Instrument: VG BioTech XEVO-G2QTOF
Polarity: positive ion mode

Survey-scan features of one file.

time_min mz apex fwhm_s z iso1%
5.05 509.200 9.7e1 3 - -
5.06 608.161 6.3e1 2 - -
5.12 632.216 5.7e3 5 1 34
5.12 493.185 6.9e2 3 - -
5.12 122.025 4.5e2 3 - -
5.12 483.203 4.0e2 5 - -
5.12 511.181 2.6e2 6 - -
5.12 484.217 1.0e2 3 - -
5.14 253.081 2.7e1 6 - -
5.20 155.085 8.6e1 5 - -
5.21 213.087 4.2e1 5 - -
5.22 133.065 5.3e1 3 - -
5.23 145.068 3.6e1 4 - -
5.24 491.167 2.6e2 5 - -
5.24 171.081 1.3e2 6 - -
5.24 509.182 1.7e3 5 1 35
5.26 187.080 2.3e1 4 - -
5.30 494.190 1.7e2 6 - -
5.31 451.173 1.1e2 3 - -
5.32 465.187 9.6e1 5 - -
5.33 592.153 9.1e1 4 - -
5.34 591.157 2.8e2 3 - -
5.34 143.088 2.3e1 7 - -
5.48 482.185 1.2e2 6 - -
5.49 527.192 1.8e3 7 1 34
5.49 509.183 3.9e2 9 1 49
5.49 445.161 3.7e1 7 - -
5.50 491.162 9.9e1 7 - -
5.50 463.184 8.0e1 7 - -
5.50 445.171 3.6e1 5 - -
5.51 509.176 3.9e2 8 - -
5.64 475.183 1.1e2 2 - -
5.64 122.026 1.0e2 4 - -
5.64 674.232 6.3e2 2 1 65
5.64 656.227 1.4e2 2 - -
5.65 476.179 4.1e1 1 - -
5.70 509.182 4.5e2 3 1 25
5.71 463.169 1.6e2 3 - -
5.84 494.198 5.6e1 8 - -
5.85 609.160 6.0e2 9 - -
